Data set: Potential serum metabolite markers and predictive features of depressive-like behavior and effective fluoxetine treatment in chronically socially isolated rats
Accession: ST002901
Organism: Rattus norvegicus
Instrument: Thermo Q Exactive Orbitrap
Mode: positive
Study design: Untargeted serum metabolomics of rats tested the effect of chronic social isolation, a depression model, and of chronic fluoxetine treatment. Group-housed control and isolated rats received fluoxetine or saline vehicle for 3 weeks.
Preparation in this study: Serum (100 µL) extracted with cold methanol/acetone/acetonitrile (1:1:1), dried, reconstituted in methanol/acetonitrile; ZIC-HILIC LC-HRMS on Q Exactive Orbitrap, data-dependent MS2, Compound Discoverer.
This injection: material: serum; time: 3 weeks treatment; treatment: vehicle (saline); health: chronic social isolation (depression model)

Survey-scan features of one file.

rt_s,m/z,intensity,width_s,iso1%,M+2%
1176,121.9742,2.1e4,138,-,-
1176,242.9247,2.0e4,30,-,-
1176,121.0645,2.0e4,96,-,-
1180,132.1016,1.2e6,73,-,-
1180,84.0806,1.0e6,307,-,-
1180,102.0547,3.1e5,40,-,-
1180,112.0822,1.7e5,17,-,-
1180,70.0651,1.6e5,63,-,-
1180,112.0808,5.2e4,13,-,-
1180,209.1379,4.6e4,673,-,-
1180,83.0807,4.3e4,53,-,-
1180,126.0911,3.9e4,172,-,-
1180,151.0305,3.3e4,56,-,-
1180,170.1172,2.3e4,393,-,-
1180,161.1280,2.0e4,23,-,-
1180,178.9903,1.9e4,46,-,-
1183,113.0837,5.0e5,17,-,-
1183,84.0572,4.7e5,86,-,-
1183,60.0446,3.0e5,535,-,-
1183,136.0866,2.4e5,13,-,-
1183,215.0347,2.3e5,20,-,-
1183,79.0290,2.2e5,271,-,-
1183,90.9765,2.1e5,165,-,-
1183,84.0442,1.8e5,703,-,-
1183,285.0875,1.8e5,13,-,-
1183,125.1071,1.3e5,604,-,-
1183,217.0329,1.0e5,20,-,-
1183,134.0685,9.7e4,13,-,-
1183,122.0790,8.3e4,501,-,-
1183,287.0856,8.0e4,13,-,-
1183,158.9638,7.9e4,162,-,-
1183,96.0572,4.2e4,17,-,-
1183,68.0495,4.0e4,30,-,-
1183,174.0081,3.5e4,13,-,-
1183,154.0859,3.3e4,211,-,-
1183,156.1016,3.2e4,251,-,-
1183,202.1222,2.9e4,76,-,-
1183,176.1132,2.8e4,132,-,-
1183,172.1328,2.7e4,129,-,-
1183,165.1119,2.5e4,162,-,-
1183,108.0572,2.2e4,392,-,-
1183,116.0799,2.1e4,300,-,-
1183,184.1441,2.1e4,122,-,-
1183,167.0892,2.0e4,96,-,-
1183,80.0367,1.9e4,27,-,-
1186,188.1753,1.1e6,17,9,-
1186,90.0548,1.0e6,76,-,-
1186,110.0599,1.2e5,524,-,-
1186,221.0916,2.7e4,412,-,-
1186,92.1100,2.5e4,126,-,-
1186,119.0602,2.1e4,126,-,-
1186,133.0856,2.0e4,300,-,-
1186,152.0815,1.9e4,89,-,-
1186,133.0632,1.8e4,310,-,-
1193,83.0690,6.5e4,17,-,-
1193,332.9470,2.5e4,27,-,-
1193,139.1227,2.5e4,581,-,-
1193,169.0968,2.1e4,109,-,-
1193,286.2369,2.1e4,23,-,-
1196,85.0395,1.9e4,185,-,-
1200,125.9857,7.1e5,13,3,-
1200,122.5469,3.5e5,13,-,-
1200,159.1489,8.0e4,17,-,-
1200,83.0705,4.5e4,17,-,-
1200,83.0804,3.8e4,27,-,-
1200,123.0912,3.1e4,70,-,-
1200,136.0479,2.2e4,50,-,-
1203,102.0336,3.6e5,43,-,-
1203,102.0548,2.9e5,145,-,-
1203,180.0440,2.0e5,33,-,-
1203,213.0178,1.1e5,33,-,-
1203,84.9591,5.9e4,50,-,-
1203,207.9889,4.2e4,33,-,-
1203,227.0444,4.2e4,56,-,-
1203,123.0487,4.0e4,26,-,-
1203,81.5201,3.9e4,30,-,-
1203,312.9422,3.6e4,53,-,-
1203,181.0390,3.2e4,56,-,-
1203,212.9790,2.8e4,76,-,-
1203,167.0220,2.3e4,30,-,-
1203,83.0724,2.3e4,168,-,-
1203,392.2860,2.2e4,17,-,-
1203,98.9747,2.1e4,27,-,-
1206,144.9819,5.9e5,60,-,-
1206,222.0545,2.8e5,30,-,-
1206,97.9911,2.2e5,33,-,-
1206,140.0013,2.2e5,33,-,-
1206,171.0053,2.1e5,33,-,-
1206,186.0182,2.1e5,50,-,-
1206,296.9698,2.0e5,23,-,-
1206,193.9733,1.8e5,50,-,-
1206,227.0334,1.6e5,33,-,-
1206,185.0232,1.2e5,26,-,-
1206,83.0680,8.9e4,59,-,-
1206,186.0070,8.6e4,33,-,-
1206,83.0522,8.4e4,66,-,-
1206,168.0099,8.0e4,30,-,-
1206,255.9433,7.9e4,26,-,-
1206,340.9960,6.3e4,26,-,-
1206,299.9694,5.8e4,30,-,-
1206,143.9965,5.4e4,26,-,-
1206,212.0318,4.8e4,33,-,-
1206,310.9854,4.4e4,26,-,-
1206,200.0338,4.2e4,50,-,-
1206,225.0289,4.1e4,53,-,-
1206,200.0226,4.0e4,33,-,-
1206,241.0489,3.9e4,27,-,-
1206,370.9562,3.8e4,36,-,-
1206,323.9307,3.5e4,20,-,-
1206,326.9298,3.1e4,33,-,-
1206,102.5352,3.0e4,33,-,-
1206,184.0025,3.0e4,60,-,-
1206,269.9589,2.5e4,27,-,-
1206,149.0230,2.2e4,366,-,-
1206,80.9879,2.0e4,23,-,-
1206,209.0362,1.9e4,20,-,-
1206,199.0385,1.9e4,23,-,-
1210,143.0105,4.3e4,26,-,-
1210,154.0046,3.4e4,33,-,-
1210,125.9814,3.3e4,36,-,-
1210,175.0024,2.2e4,30,-,-
1210,182.0251,2.2e4,20,-,-
1210,157.1332,2.0e4,37,-,-
1216,167.0184,4.1e4,37,-,-
1216,192.1015,2.7e4,136,-,-
1216,164.0665,2.0e4,135,-,-
1216,127.0387,2.0e4,126,-,-
1216,148.0753,2.0e4,30,-,-
1219,114.0660,4.9e5,46,-,-
1219,189.0729,7.8e4,92,-,-
1219,89.0708,6.9e4,521,-,-
1219,167.0067,4.5e4,33,-,-
1219,252.1257,3.5e4,13,-,-
1219,222.1484,2.4e4,172,-,-
1219,237.9991,2.3e4,53,-,-
1219,234.9494,1.9e4,63,-,-
1219,256.2625,1.9e4,188,-,-
1223,103.1228,1.8e5,20,-,-
1229,114.0548,1.9e5,27,-,-
1229,105.0697,3.0e4,353,-,-
1233,88.0755,1.1e6,392,-,-
1233,88.1119,1.7e5,631,-,-
1233,142.1224,5.4e4,748,-,-
1233,117.1020,3.7e4,17,-,-
1233,101.0725,3.0e4,36,-,-
1233,124.0823,2.1e4,168,-,-
1236,123.0550,8.0e5,126,-,-
1236,130.1588,5.9e5,30,-,-
1236,130.0860,4.3e5,112,-,-
1236,114.0911,3.3e5,142,-,-
1236,141.1131,2.8e5,40,-,-
1236,173.0781,2.8e5,541,-,-
1236,151.0962,2.4e5,590,8,-
1236,96.0442,1.6e5,567,-,-
1236,168.1227,1.5e5,593,-,-
1236,128.1067,1.3e5,73,-,-
1236,393.2965,1.0e5,356,-,-
1236,232.1115,6.9e4,396,-,-
1236,264.9600,3.4e4,86,-,-
1236,140.0704,3.2e4,254,-,-
1236,288.9210,2.6e4,96,-,-
1236,75.0570,2.2e4,175,-,-
1236,204.1226,2.2e4,215,-,-
1236,187.1074,2.0e4,122,-,-
1236,152.0816,2.0e4,66,-,-
1239,174.1597,6.8e4,26,-,-
1239,228.2318,5.3e4,396,-,-
1239,220.9341,4.7e4,79,-,-
1239,77.0700,3.1e4,736,-,-
1239,224.0648,2.4e4,234,-,-
1243,178.0859,2.5e4,376,-,-
1243,149.0594,1.9e4,182,-,-
1246,197.1281,2.1e4,128,-,-
1249,144.9819,5.5e5,23,-,-
1249,114.0911,2.9e5,23,-,-
1249,274.1390,7.7e4,30,-,-
1249,238.1087,6.7e4,36,-,-
1249,199.1801,5.5e4,626,-,-
1249,413.2650,5.4e4,326,29,-
1249,100.0782,4.3e4,36,-,-
1249,213.1593,2.6e4,145,-,-
1252,141.1132,2.7e5,36,-,-
1252,118.0648,6.6e4,762,-,-
1252,520.5071,3.6e4,254,-,-
1252,332.9473,3.2e4,40,-,-
1252,152.1067,2.2e4,204,-,-
1252,138.0659,2.0e4,333,-,-
1252,190.9789,1.9e4,23,-,-
1252,406.3278,1.9e4,66,-,-
1256,105.0421,9.6e5,126,-,-
1256,64.0159,9.3e5,16,-,-
1256,84.0572,4.0e5,23,-,-
1256,225.0864,2.4e5,620,-,-
1256,270.9768,2.7e4,105,-,-
1256,134.0710,2.5e4,149,-,-
1256,392.2863,2.1e4,29,-,-
1256,174.0814,2.0e4,218,-,-
1259,160.1805,5.6e4,208,-,-
1266,200.1276,2.7e4,290,-,-
1269,172.0576,1.9e4,73,-,-
1275,83.0515,6.5e4,13,-,-
1282,114.0911,2.7e5,20,-,-
1282,89.0789,5.2e4,617,-,-
1282,83.0805,3.7e4,33,-,-
1282,189.0800,2.1e4,82,-,-
1282,208.1328,2.1e4,188,-,-
1282,134.0597,2.0e4,366,-,-
1285,132.1017,7.3e5,63,-,-
1285,114.0660,3.4e5,23,-,-
1285,388.3410,3.5e4,188,-,-
1289,141.1131,2.9e5,17,-,-
1289,61.0286,2.1e5,277,-,-
1289,355.1535,8.3e4,26,-,-
1289,152.0703,7.2e4,551,-,-
1289,83.0515,5.6e4,26,-,-
1289,216.9223,2.5e4,152,-,-
1289,129.0695,1.9e4,152,-,-
1292,118.0860,1.4e6,36,-,-
1292,61.0398,1.3e6,257,-,-
1292,123.0550,7.5e5,23,-,-
1292,144.9818,6.3e5,30,-,-
1292,90.0548,5.6e5,20,-,-
1292,130.1588,5.1e5,69,-,-
1292,130.0860,3.4e5,148,-,-
1292,104.0704,2.6e5,155,-,-
1292,124.0391,1.9e5,409,-,-
1292,180.0652,4.7e4,382,-,-
1292,115.0944,2.7e4,135,-,-
1292,115.0539,2.2e4,119,-,-
1292,165.1019,2.1e4,184,-,-
1292,153.0325,1.9e4,188,-,-
1295,165.0463,3.7e4,43,-,-
1295,82.9448,2.4e4,148,-,-
1295,205.0410,2.2e4,125,-,-
1295,163.1326,2.2e4,379,-,-
1295,62.0368,2.1e4,66,-,-
1295,269.2102,2.1e4,241,-,-
1295,132.9869,1.9e4,99,-,-
1299,83.0449,2.0e4,33,-,-
1302,114.0911,3.0e5,49,-,-
1302,141.1132,3.0e5,20,-,-
1302,124.0584,5.3e4,501,-,-
1302,225.1955,3.3e4,159,-,-
1302,100.0788,3.1e4,30,-,-
1302,236.1637,2.1e4,329,-,-
1302,96.0571,1.9e4,33,-,-
1308,121.0718,1.8e4,79,-,-
1312,64.0159,9.4e5,102,-,-
1312,90.0912,7.7e5,145,-,-
1312,90.0548,5.4e5,62,-,-
1312,84.0572,3.9e5,76,-,-
1312,394.2996,3.3e4,142,-,-
1312,75.0552,2.5e4,591,-,-
1312,153.1019,2.3e4,264,-,-
1312,123.0912,2.1e4,20,-,-
1312,329.3234,1.9e4,165,-,-
1315,187.1260,2.3e4,409,-,-
1318,286.2368,2.2e4,423,-,-
1322,135.0025,1.2e5,138,-,-
1322,107.9666,4.5e4,95,-,-
1325,157.1081,2.8e4,13,-,-
1328,174.1346,7.4e5,16,7,-
1328,175.1315,2.3e4,13,-,-
1331,139.9876,7.0e5,13,9,-
1331,123.0913,2.0e4,30,-,-
1331,252.0779,1.9e4,161,-,-
1335,141.1132,2.7e5,40,-,-
1335,238.0820,2.6e4,36,-,-
1335,112.0178,2.3e4,26,-,-
1335,158.9858,1.9e4,13,-,-
1338,181.0140,8.1e5,23,7,39
1338,182.0219,9.7e4,23,-,-
1338,140.9954,5.6e4,23,-,-
1338,185.0070,4.5e4,23,-,-
1338,188.9782,4.4e4,23,-,-
1338,157.9739,3.7e4,20,-,-
1338,143.9582,3.4e4,20,-,-
1338,166.9986,3.1e4,23,-,-
1341,184.9852,9.7e5,23,5,38
1341,199.0008,9.3e5,23,6,37
1341,226.0116,4.5e5,23,7,42
1341,320.2170,1.3e5,23,14,-
1341,143.9806,7.6e4,23,-,-
1341,111.0200,5.2e4,26,-,-
1341,156.9904,4.6e4,23,-,-
1341,202.9937,4.5e4,23,-,-
1341,98.9606,4.5e4,23,-,-
1341,123.0828,3.7e4,49,-,-
1341,215.9830,3.5e4,23,-,-
1341,184.0173,3.5e4,26,-,-
1341,142.9833,2.7e4,16,-,-
1341,125.9720,2.3e4,13,-,-
1341,236.9276,2.2e4,20,-,-
1341,217.9790,2.2e4,16,-,-
1341,230.0045,2.0e4,16,-,-
1341,142.9909,1.9e4,16,-,-
1345,131.5333,8.6e4,23,-,-
1345,132.5310,4.1e4,20,-,-
1345,255.9720,2.2e4,16,-,-
1351,60.0558,3.1e5,20,-,-
1354,130.1588,4.9e5,36,-,-
1358,114.0660,3.1e5,56,-,-
1358,190.0706,2.6e4,264,-,-
1358,177.0462,2.0e4,128,-,-
1358,172.0576,1.9e4,66,-,-
1361,185.9831,6.3e4,20,-,-
1361,140.9854,4.2e4,13,-,-
1361,83.0400,4.0e4,59,-,-
1361,71.0127,2.0e4,69,-,-
1364,132.1017,6.3e5,26,-,-
1364,199.9986,3.6e4,13,-,-
1364,251.1594,2.6e4,30,-,-
1368,118.0860,1.2e6,82,-,-
1368,155.1176,8.7e4,583,-,-
1368,180.1016,3.2e4,211,-,-
1368,195.0873,2.2e4,125,-,-
1368,238.1184,1.8e4,76,-,-
1371,60.0558,3.2e5,69,-,-
1371,114.0911,2.8e5,66,-,-
1371,141.1132,2.6e5,26,-,-
1371,209.9456,1.1e5,43,-,-
1371,75.0997,1.1e5,851,-,-
1371,212.1487,8.7e4,627,-,-
1371,172.9560,5.5e4,40,-,-
1371,236.0832,5.1e4,356,-,-
1371,136.0755,4.8e4,445,-,-
1371,172.1521,4.4e4,69,-,-
1371,194.0372,3.6e4,33,-,-
1371,128.0618,3.4e4,300,-,-
1371,81.0472,3.0e4,53,-,-
1371,238.0820,2.8e4,39,-,-
1371,222.1484,2.7e4,59,-,-
1371,155.9870,2.3e4,23,-,-
1371,345.9297,2.2e4,23,-,-
1371,174.9531,2.1e4,40,-,-
1371,145.0492,1.9e4,363,-,-
1371,96.0571,1.8e4,105,-,-
1374,224.0112,1.4e6,26,7,-
1374,196.0164,7.9e5,30,5,-
1374,180.0215,5.1e5,30,4,-
1374,180.9894,4.8e5,30,7,11
1374,90.0548,4.8e5,30,-,-
1374,84.0572,4.6e5,109,-,-
1374,155.9735,3.0e5,30,-,-
1374,195.0051,2.7e5,30,8,13
1374,238.0268,2.5e5,26,-,-
1374,328.9144,2.1e5,23,11,-
1374,79.0290,1.9e5,112,-,-
1374,183.9851,9.1e4,26,-,-
1374,213.9824,8.7e4,40,-,-
1374,216.0062,8.6e4,43,-,-
1374,222.0159,8.5e4,26,-,-
1374,342.9301,7.8e4,26,-,-
1374,97.9681,7.7e4,33,-,-
1374,179.0137,7.4e4,30,-,-
1374,331.9140,6.8e4,30,-,-
1374,194.0211,4.9e4,30,-,-
1374,178.1222,4.8e4,620,-,-
1374,198.0320,4.6e4,26,-,-
1374,130.5331,4.5e4,33,-,-
1374,243.0170,4.4e4,36,-,-
1374,372.9404,3.9e4,26,-,-
1374,402.9012,3.8e4,40,-,-
1374,312.9421,3.5e4,40,-,-
1374,178.0262,3.4e4,26,-,-
1374,318.8858,2.9e4,26,-,-
1374,250.9718,2.8e4,36,-,-
1374,139.9956,2.6e4,40,-,-
1374,215.0108,2.5e4,26,-,-
1374,301.9034,2.4e4,23,-,-
1374,326.9189,2.2e4,20,-,-
1374,167.9817,2.1e4,36,-,-
1374,193.1431,1.9e4,122,-,-
1374,166.1223,1.9e4,211,-,-
1377,138.9950,1.2e6,30,6,-
1377,141.9579,3.9e5,30,-,-
1377,153.0106,3.6e5,30,-,-
1377,169.9769,3.0e5,36,-,-
1377,157.0056,2.3e5,30,-,-
1377,137.9872,2.1e5,30,-,-
1377,201.9905,2.0e5,40,-,-
1377,152.9946,1.9e5,30,-,-
1377,128.9505,1.7e5,30,-,-
1377,136.9998,7.7e4,30,-,-
1377,155.9903,6.1e4,30,-,-
1377,131.1622,5.3e4,633,-,-
1377,129.9583,4.8e4,26,-,-
1377,287.8881,4.0e4,23,-,-
1377,89.5063,3.3e4,20,-,-
1377,183.9816,3.2e4,33,-,-
1377,355.8750,3.1e4,26,-,-
1377,151.0154,2.9e4,26,-,-
1377,238.0814,2.9e4,46,-,-
1377,140.1067,2.7e4,261,-,-
1377,146.1172,2.6e4,254,-,-
1377,123.0913,2.5e4,59,-,-
1377,96.9602,2.5e4,23,-,-
1377,199.9749,2.5e4,30,-,-
1377,139.9627,2.2e4,36,-,-
1377,159.9688,2.0e4,20,-,-
